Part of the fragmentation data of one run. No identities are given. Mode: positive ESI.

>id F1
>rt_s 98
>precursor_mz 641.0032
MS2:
mass=366.9523;height=44|mass=540.0076;height=47|
mass=562.0220;height=41|mass=582.0231;height=69|
mass=602.0218;height=1000|mass=603.0327;height=126|
mass=604.0342;height=51|mass=635.1071;height=44|
mass=641.0045;height=100

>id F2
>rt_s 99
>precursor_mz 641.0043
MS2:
mass=224.9797;height=84|mass=275.1195;height=78|
mass=337.1984;height=103|mass=453.9820;height=58|
mass=518.0050;height=78|mass=521.0261;height=66|
mass=540.0115;height=83|mass=602.0225;height=1000|
mass=603.0237;height=74|mass=641.0066;height=198

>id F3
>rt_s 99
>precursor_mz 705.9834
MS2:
mass=301.0772;height=72|mass=313.9895;height=75|
mass=582.0281;height=113|mass=602.0170;height=727|
mass=603.0336;height=85|mass=644.0099;height=1000|
mass=645.0037;height=144|mass=677.9947;height=73|
mass=685.9789;height=125|mass=705.9757;height=504

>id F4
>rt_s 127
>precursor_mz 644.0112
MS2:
mass=420.9942;height=62|mass=455.9864;height=131|
mass=542.0126;height=127|mass=562.0096;height=111|
mass=579.9733;height=59|mass=582.0190;height=89|
mass=602.0307;height=1000|mass=603.0291;height=97|
mass=637.9955;height=66|mass=644.0119;height=679

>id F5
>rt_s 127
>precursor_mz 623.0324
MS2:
mass=393.9686;height=239|mass=413.9760;height=139|
mass=415.9714;height=136|mass=455.9868;height=211|
mass=475.9935;height=220|mass=477.9891;height=375|
mass=540.0048;height=1000|mass=541.0073;height=111|
mass=558.0153;height=324|mass=623.0312;height=952

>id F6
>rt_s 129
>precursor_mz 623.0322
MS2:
mass=393.9690;height=190|mass=413.9761;height=152|
mass=415.9711;height=153|mass=455.9864;height=189|
mass=475.9932;height=234|mass=477.9879;height=414|
mass=540.0054;height=1000|mass=541.0074;height=113|
mass=558.0155;height=299|mass=623.0317;height=964

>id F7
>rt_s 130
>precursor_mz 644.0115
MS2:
mass=204.9702;height=116|mass=353.9493;height=137|
mass=540.0130;height=105|mass=561.9836;height=80|
mass=581.9816;height=78|mass=582.0128;height=146|
mass=602.0217;height=1000|mass=603.0197;height=132|
mass=639.9744;height=94|mass=644.0095;height=920

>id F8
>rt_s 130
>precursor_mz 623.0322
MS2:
mass=331.9536;height=107|mass=393.9700;height=196|
mass=413.9761;height=128|mass=415.9703;height=133|
mass=455.9874;height=169|mass=475.9934;height=182|
mass=477.9894;height=353|mass=540.0060;height=877|
mass=558.0164;height=305|mass=623.0321;height=1000

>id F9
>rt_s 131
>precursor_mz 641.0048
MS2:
mass=328.9957;height=54|mass=540.0020;height=68|
mass=582.0066;height=62|mass=602.0283;height=1000|
mass=602.9597;height=41|mass=603.0305;height=99|
mass=619.9537;height=46|mass=620.9023;height=52

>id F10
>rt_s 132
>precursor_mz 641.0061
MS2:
mass=245.0324;height=55|mass=271.0798;height=59|
mass=424.8421;height=58|mass=455.9483;height=60|
mass=468.7695;height=72|mass=602.0266;height=1000|
mass=603.0474;height=80|mass=637.9149;height=58|
mass=641.0033;height=168

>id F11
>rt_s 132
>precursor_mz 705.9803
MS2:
mass=333.9702;height=45|mass=450.8832;height=48|
mass=582.0150;height=97|mass=601.9658;height=51|
mass=602.0228;height=365|mass=604.0215;height=67|
mass=644.0138;height=1000|mass=645.0077;height=75|
mass=685.9761;height=48|mass=705.9809;height=347

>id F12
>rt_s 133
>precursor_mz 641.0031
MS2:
mass=279.9277;height=47|mass=431.1534;height=44|
mass=455.9857;height=48|mass=602.0253;height=1000|
mass=603.0226;height=140|mass=617.9706;height=46|
mass=622.0306;height=52|mass=641.0078;height=76

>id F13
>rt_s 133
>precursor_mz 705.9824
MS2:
mass=207.0151;height=59|mass=540.0171;height=65|
mass=582.0132;height=59|mass=601.9749;height=82|
mass=602.0206;height=316|mass=603.0248;height=81|
mass=644.0087;height=1000|mass=685.9874;height=103|
mass=703.9809;height=88|mass=705.9824;height=373

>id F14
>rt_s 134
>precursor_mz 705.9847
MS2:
mass=266.9288;height=53|mass=419.1840;height=68|
mass=562.0040;height=74|mass=582.0070;height=71|
mass=602.0245;height=332|mass=622.0378;height=68|
mass=644.0116;height=1000|mass=645.0216;height=128|
mass=665.9720;height=77|mass=705.9799;height=225

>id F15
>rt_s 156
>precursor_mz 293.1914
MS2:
mass=102.0926;height=358|mass=103.0918;height=53|
mass=123.1150;height=144|mass=145.0488;height=168|
mass=193.1365;height=57|mass=202.1055;height=1000|
mass=203.0985;height=41|mass=228.1233;height=43|
mass=284.1902;height=63

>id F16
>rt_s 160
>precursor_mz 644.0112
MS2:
mass=154.9264;height=68|mass=521.9971;height=93|
mass=538.0059;height=94|mass=542.0103;height=84|
mass=582.0079;height=168|mass=599.9576;height=75|
mass=602.0223;height=1000|mass=603.0240;height=149|
mass=637.9802;height=76|mass=644.0172;height=729

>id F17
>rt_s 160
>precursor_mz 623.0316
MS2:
mass=331.9533;height=125|mass=393.9690;height=219|
mass=413.9754;height=132|mass=415.9716;height=161|
mass=455.9881;height=194|mass=475.9942;height=221|
mass=477.9887;height=381|mass=540.0058;height=1000|
mass=558.0167;height=294|mass=623.0326;height=971

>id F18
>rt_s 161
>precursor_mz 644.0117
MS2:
mass=421.1244;height=64|mass=453.9909;height=80|
mass=540.0043;height=93|mass=542.0028;height=79|
mass=546.9117;height=64|mass=561.9999;height=75|
mass=582.0014;height=96|mass=602.0215;height=1000|
mass=603.0148;height=118|mass=644.0139;height=704

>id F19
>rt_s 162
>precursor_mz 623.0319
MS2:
mass=331.9524;height=125|mass=393.9699;height=185|
mass=413.9769;height=137|mass=415.9711;height=144|
mass=455.9872;height=154|mass=475.9937;height=197|
mass=477.9899;height=366|mass=540.0065;height=937|
mass=558.0153;height=324|mass=623.0323;height=1000

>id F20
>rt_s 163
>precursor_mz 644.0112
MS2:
mass=269.9297;height=123|mass=455.9865;height=70|
mass=518.0175;height=104|mass=540.0026;height=76|
mass=582.0074;height=100|mass=602.0197;height=788|
mass=603.0425;height=120|mass=617.9511;height=90|
mass=640.9960;height=73|mass=644.0115;height=1000

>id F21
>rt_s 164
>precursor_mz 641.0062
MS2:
mass=582.0112;height=50|mass=601.9629;height=77|
mass=602.0233;height=1000|mass=603.0419;height=77

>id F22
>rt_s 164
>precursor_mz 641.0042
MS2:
mass=289.0064;height=49|mass=517.9938;height=75|
mass=540.0003;height=71|mass=565.1692;height=45|
mass=582.0128;height=45|mass=601.9337;height=63|
mass=602.0262;height=1000|mass=603.0242;height=140|
mass=622.0297;height=80|mass=641.0131;height=112

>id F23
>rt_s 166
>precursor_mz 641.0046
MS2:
mass=338.2132;height=65|mass=413.9665;height=56|
mass=453.9949;height=61|mass=518.0092;height=112|
mass=540.0086;height=75|mass=541.0024;height=47|
mass=560.9962;height=48|mass=582.0101;height=133|
mass=602.0253;height=1000|mass=603.0235;height=200

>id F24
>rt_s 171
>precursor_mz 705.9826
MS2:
mass=190.9491;height=59|mass=372.8853;height=59|
mass=465.1215;height=69|mass=493.8325;height=60|
mass=592.8275;height=70|mass=602.0218;height=201|
mass=643.9066;height=59|mass=644.0129;height=1000|
mass=645.0117;height=193|mass=705.9788;height=381

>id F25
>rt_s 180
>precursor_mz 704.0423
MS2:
mass=218.9945;height=57|mass=503.7358;height=72|
mass=530.2170;height=73|mass=540.0011;height=75|
mass=602.0353;height=130|mass=643.9490;height=83|
mass=644.0082;height=1000|mass=644.9980;height=71|
mass=645.0419;height=188|mass=686.0078;height=55

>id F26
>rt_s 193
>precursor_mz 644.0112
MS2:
mass=373.9642;height=95|mass=518.0070;height=132|
mass=540.0076;height=158|mass=542.0061;height=87|
mass=582.0141;height=129|mass=583.0229;height=86|
mass=602.0281;height=1000|mass=603.0223;height=177|
mass=637.9637;height=125|mass=644.0107;height=831

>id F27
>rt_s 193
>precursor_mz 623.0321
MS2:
mass=331.9553;height=111|mass=393.9706;height=214|
mass=413.9771;height=145|mass=415.9711;height=137|
mass=455.9882;height=182|mass=475.9953;height=198|
mass=477.9890;height=394|mass=540.0068;height=1000|
mass=558.0183;height=315|mass=623.0331;height=994

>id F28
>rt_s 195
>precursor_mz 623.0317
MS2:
mass=393.9703;height=196|mass=413.9760;height=126|
mass=415.9716;height=124|mass=455.9857;height=162|
mass=475.9925;height=185|mass=477.9885;height=340|
mass=540.0059;height=908|mass=541.0111;height=114|
mass=558.0163;height=285|mass=623.0322;height=1000

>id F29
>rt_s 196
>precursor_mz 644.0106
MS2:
mass=290.9998;height=78|mass=455.9959;height=114|
mass=517.9984;height=122|mass=542.0150;height=74|
mass=562.0067;height=83|mass=582.0054;height=194|
mass=602.0195;height=1000|mass=603.0229;height=183|
mass=638.0026;height=79|mass=644.0092;height=811

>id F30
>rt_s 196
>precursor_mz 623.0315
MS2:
mass=393.9680;height=213|mass=413.9762;height=137|
mass=415.9715;height=144|mass=455.9871;height=181|
mass=475.9928;height=198|mass=477.9883;height=355|
mass=540.0049;height=1000|mass=541.0085;height=103|
mass=558.0161;height=297|mass=623.0317;height=976

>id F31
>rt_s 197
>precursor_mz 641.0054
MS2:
mass=393.9740;height=83|mass=437.9985;height=40|
mass=477.5819;height=49|mass=518.0304;height=49|
mass=540.0012;height=58|mass=582.0165;height=157|
mass=585.7805;height=44|mass=602.0242;height=1000|
mass=603.0273;height=153|mass=641.0001;height=209

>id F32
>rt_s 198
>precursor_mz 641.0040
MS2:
mass=125.9929;height=76|mass=393.9707;height=71|
mass=455.9945;height=62|mass=518.0045;height=83|
mass=540.0038;height=114|mass=582.0112;height=66|
mass=602.0191;height=1000|mass=602.9794;height=61|
mass=603.0388;height=164|mass=641.0032;height=145

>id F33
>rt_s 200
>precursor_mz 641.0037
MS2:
mass=455.9778;height=84|mass=517.9997;height=78|
mass=540.0006;height=136|mass=562.0100;height=66|
mass=582.0107;height=90|mass=602.0214;height=1000|
mass=603.0267;height=122|mass=637.9756;height=44|
mass=641.0009;height=152

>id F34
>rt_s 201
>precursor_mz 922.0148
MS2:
mass=385.8533;height=79|mass=435.1825;height=56|
mass=464.8470;height=51|mass=616.1508;height=52|
mass=622.0450;height=62|mass=922.0129;height=1000

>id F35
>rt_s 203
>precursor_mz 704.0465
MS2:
mass=405.1218;height=59|mass=542.9924;height=59|
mass=559.5245;height=60|mass=602.0129;height=78|
mass=622.0455;height=72|mass=643.9385;height=102|
mass=644.0031;height=1000|mass=645.0242;height=153|
mass=649.4763;height=61|mass=685.9877;height=61

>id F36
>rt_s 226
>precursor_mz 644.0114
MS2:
mass=455.9815;height=68|mass=520.0023;height=83|
mass=542.0104;height=74|mass=582.0215;height=61|
mass=602.0189;height=705|mass=603.0333;height=193|
mass=619.9992;height=55|mass=622.0368;height=81|
mass=639.9637;height=103|mass=644.0139;height=1000

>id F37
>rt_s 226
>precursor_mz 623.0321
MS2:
mass=393.9701;height=203|mass=413.9773;height=149|
mass=415.9719;height=132|mass=455.9867;height=185|
mass=475.9924;height=203|mass=477.9889;height=374|
mass=540.0062;height=1000|mass=541.0100;height=118|
mass=558.0167;height=331|mass=623.0323;height=902

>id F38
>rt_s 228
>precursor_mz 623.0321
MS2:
mass=393.9705;height=194|mass=413.9760;height=125|
mass=415.9710;height=126|mass=455.9864;height=182|
mass=475.9933;height=211|mass=477.9894;height=354|
mass=540.0056;height=960|mass=541.0095;height=113|
mass=558.0169;height=306|mass=623.0322;height=1000

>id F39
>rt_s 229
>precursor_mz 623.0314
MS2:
mass=393.9705;height=206|mass=413.9776;height=146|
mass=415.9702;height=138|mass=455.9870;height=197|
mass=475.9914;height=224|mass=477.9886;height=379|
mass=540.0059;height=1000|mass=541.0090;height=123|
mass=558.0174;height=316|mass=623.0319;height=936

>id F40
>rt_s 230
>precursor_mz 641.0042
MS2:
mass=308.9493;height=49|mass=333.0507;height=53|
mass=347.9757;height=48|mass=383.0107;height=59|
mass=455.9849;height=63|mass=517.9620;height=57|
mass=582.0330;height=95|mass=602.0225;height=1000|
mass=603.0130;height=135|mass=641.0040;height=138

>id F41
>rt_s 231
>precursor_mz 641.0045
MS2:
mass=317.2192;height=66|mass=338.0116;height=56|
mass=359.1749;height=57|mass=440.9226;height=62|
mass=540.0001;height=66|mass=562.0181;height=76|
mass=601.9582;height=95|mass=602.0230;height=1000|
mass=603.0322;height=185|mass=604.0374;height=57

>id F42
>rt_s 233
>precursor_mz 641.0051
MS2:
mass=337.9959;height=44|mass=518.0043;height=46|
mass=540.0069;height=55|mass=582.0214;height=76|
mass=602.0197;height=1000|mass=603.0176;height=113|
mass=637.9785;height=77|mass=641.0070;height=56

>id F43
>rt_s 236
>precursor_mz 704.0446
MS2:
mass=131.9980;height=63|mass=171.1590;height=61|
mass=286.0662;height=60|mass=294.9977;height=63|
mass=355.2064;height=67|mass=582.0111;height=63|
mass=602.0190;height=87|mass=644.0116;height=1000|
mass=645.0286;height=94|mass=685.9764;height=132

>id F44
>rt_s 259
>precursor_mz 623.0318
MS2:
mass=393.9700;height=203|mass=413.9758;height=127|
mass=415.9724;height=148|mass=455.9864;height=189|
mass=475.9938;height=204|mass=477.9881;height=357|
mass=540.0056;height=988|mass=541.0091;height=114|
mass=558.0179;height=284|mass=623.0323;height=1000

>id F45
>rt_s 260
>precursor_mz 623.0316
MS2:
mass=331.9544;height=129|mass=393.9705;height=240|
mass=413.9774;height=134|mass=415.9712;height=151|
mass=455.9869;height=220|mass=475.9937;height=225|
mass=477.9893;height=396|mass=540.0061;height=1000|
mass=558.0165;height=319|mass=623.0319;height=971

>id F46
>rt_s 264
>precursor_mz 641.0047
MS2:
mass=131.0126;height=87|mass=392.9536;height=83|
mass=542.0033;height=89|mass=582.0073;height=234|
mass=584.7587;height=85|mass=602.0201;height=1000|
mass=603.0311;height=142|mass=604.0450;height=135|
mass=636.9523;height=80|mass=640.9998;height=93

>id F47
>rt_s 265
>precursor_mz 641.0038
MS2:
mass=120.9763;height=56|mass=343.0862;height=91|
mass=413.9799;height=57|mass=455.9858;height=82|
mass=509.9407;height=56|mass=542.8329;height=56|
mass=602.0250;height=1000|mass=603.0196;height=152|
mass=619.9564;height=60|mass=640.9982;height=188

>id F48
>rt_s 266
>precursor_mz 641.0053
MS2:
mass=203.0083;height=67|mass=455.9806;height=84|
mass=518.0101;height=67|mass=561.9977;height=70|
mass=582.0443;height=67|mass=601.8368;height=65|
mass=602.0225;height=1000|mass=603.0284;height=181|
mass=621.0935;height=65|mass=641.0076;height=212

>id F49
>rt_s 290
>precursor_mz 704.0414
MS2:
mass=100.9484;height=73|mass=180.9029;height=62|
mass=281.1722;height=63|mass=331.2148;height=63|
mass=549.9695;height=73|mass=559.9959;height=58|
mass=602.0223;height=128|mass=644.0090;height=1000|
mass=645.0200;height=113|mass=665.9904;height=60

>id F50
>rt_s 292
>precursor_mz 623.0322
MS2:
mass=393.9696;height=236|mass=413.9761;height=149|
mass=415.9718;height=140|mass=455.9867;height=214|
mass=475.9945;height=251|mass=477.9899;height=422|
mass=540.0059;height=1000|mass=541.0077;height=139|
mass=558.0170;height=346|mass=623.0322;height=940

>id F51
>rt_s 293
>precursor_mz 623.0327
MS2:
mass=393.9689;height=187|mass=413.9777;height=142|
mass=415.9733;height=113|mass=455.9892;height=135|
mass=475.9957;height=172|mass=477.9894;height=337|
mass=540.0063;height=939|mass=541.0092;height=103|
mass=558.0182;height=311|mass=623.0322;height=1000

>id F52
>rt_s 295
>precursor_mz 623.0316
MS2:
mass=331.9530;height=129|mass=393.9701;height=230|
mass=413.9756;height=166|mass=415.9713;height=133|
mass=455.9865;height=197|mass=475.9933;height=233|
mass=477.9898;height=371|mass=540.0056;height=1000|
mass=558.0165;height=335|mass=623.0327;height=908

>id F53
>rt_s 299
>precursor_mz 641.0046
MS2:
mass=200.9934;height=115|mass=230.8964;height=92|
mass=260.9665;height=93|mass=506.7816;height=116|
mass=538.0071;height=90|mass=602.0188;height=1000|
mass=603.0344;height=310|mass=621.0253;height=92|
mass=622.0288;height=224|mass=641.0117;height=295

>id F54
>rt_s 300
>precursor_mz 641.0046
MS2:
mass=111.0782;height=121|mass=147.0045;height=133|
mass=346.8604;height=151|mass=356.2194;height=180|
mass=415.9564;height=113|mass=443.9984;height=109|
mass=518.0081;height=111|mass=602.0226;height=1000|
mass=603.0573;height=207|mass=641.0096;height=135

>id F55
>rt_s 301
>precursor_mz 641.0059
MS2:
mass=176.0685;height=154|mass=237.1402;height=143|
mass=304.1920;height=166|mass=306.1420;height=131|
mass=340.2206;height=135|mass=455.9863;height=177|
mass=477.9940;height=216|mass=602.0275;height=1000|
mass=603.0333;height=403|mass=637.0790;height=129

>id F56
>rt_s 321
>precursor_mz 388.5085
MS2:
mass=95.0484;height=66|mass=121.0297;height=58|
mass=139.0396;height=44|mass=149.0617;height=116|
mass=167.0696;height=1000|mass=168.0734;height=87|
mass=195.1025;height=444|mass=196.1066;height=109

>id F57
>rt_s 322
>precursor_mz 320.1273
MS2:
mass=121.0275;height=623|mass=149.0596;height=1000|
mass=150.0626;height=191|mass=195.1003;height=108|
mass=241.0399;height=149|mass=259.0490;height=824|
mass=287.0738;height=102|mass=297.0928;height=117|
mass=315.0792;height=130|mass=315.1095;height=471

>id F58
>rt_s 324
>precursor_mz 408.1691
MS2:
mass=121.0287;height=295|mass=149.0594;height=1000|
mass=167.0703;height=128|mass=217.0829;height=224|
mass=259.0488;height=612|mass=260.0503;height=70|
mass=287.0786;height=129|mass=297.0984;height=114|
mass=315.1091;height=569|mass=316.1105;height=66

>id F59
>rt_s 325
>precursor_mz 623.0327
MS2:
mass=393.9698;height=269|mass=413.9756;height=131|
mass=415.9721;height=157|mass=455.9871;height=191|
mass=475.9936;height=233|mass=477.9897;height=381|
mass=540.0068;height=1000|mass=541.0094;height=126|
mass=558.0178;height=322|mass=623.0322;height=943

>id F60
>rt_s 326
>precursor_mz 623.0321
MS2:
mass=393.9698;height=210|mass=413.9765;height=147|
mass=415.9718;height=125|mass=455.9863;height=190|
mass=475.9932;height=235|mass=477.9894;height=371|
mass=540.0058;height=1000|mass=541.0072;height=127|
mass=558.0162;height=358|mass=623.0322;height=915

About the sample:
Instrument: maXis
Run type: blank
Method: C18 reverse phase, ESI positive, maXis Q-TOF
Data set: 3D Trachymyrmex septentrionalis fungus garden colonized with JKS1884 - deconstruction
